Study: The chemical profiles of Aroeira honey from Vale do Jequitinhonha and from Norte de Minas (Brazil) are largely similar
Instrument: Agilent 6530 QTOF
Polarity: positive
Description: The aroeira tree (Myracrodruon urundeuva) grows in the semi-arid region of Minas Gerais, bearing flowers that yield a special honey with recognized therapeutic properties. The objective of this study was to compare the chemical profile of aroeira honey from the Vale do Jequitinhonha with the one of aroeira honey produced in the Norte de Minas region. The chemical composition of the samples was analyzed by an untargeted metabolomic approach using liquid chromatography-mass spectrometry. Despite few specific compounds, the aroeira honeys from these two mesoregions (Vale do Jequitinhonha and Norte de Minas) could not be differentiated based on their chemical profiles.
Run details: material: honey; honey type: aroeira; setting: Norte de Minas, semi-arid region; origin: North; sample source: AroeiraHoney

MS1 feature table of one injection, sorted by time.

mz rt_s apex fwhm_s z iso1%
242.093 488 3.1e3 4 - -
216.982 488 9.9e2 2 - -
365.105 488 1.4e3 34 - -
122.052 488 1.3e3 4 - -
347.084 488 1.1e3 26 - -
120.049 489 1.1e3 4 - -
128.145 489 9.7e2 8 - -
257.093 489 3.7e3 4 - -
266.139 489 2.5e3 7 - -
356.134 489 1.6e3 5 - -
204.065 489 1.3e3 4 - -
455.152 489 1.3e3 4 - -
165.052 490 1.3e3 3 - -
122.966 490 1.3e3 5 - -
246.105 490 1.0e3 9 - -
201.103 490 4.0e3 4 1 18
320.185 491 1.9e3 4 - -
353.303 491 1.7e3 39 - -
123.117 491 1.2e3 4 - -
223.097 491 1.1e3 18 - -
124.963 491 9.6e2 5 - -
327.135 491 3.0e3 4 - -
149.058 491 2.2e3 4 - -
279.161 491 1.5e3 14 - -
120.954 492 1.4e3 14 - -
144.103 492 1.2e3 16 - -
150.127 492 1.0e3 11 - -
371.168 493 3.3e3 6 - -
334.111 493 1.1e3 5 - -
313.175 493 1.1e3 10 - -
167.107 493 9.8e2 5 - -
136.076 493 9.5e2 4 - -
347.124 494 1.7e3 9 - -
156.079 494 1.1e3 11 - -
225.110 494 3.9e3 7 - -
405.158 494 1.2e3 5 - -
337.141 494 1.1e3 7 - -
317.114 494 1.0e3 27 - -
365.109 494 9.6e2 5 - -
465.187 494 9.5e2 9 - -
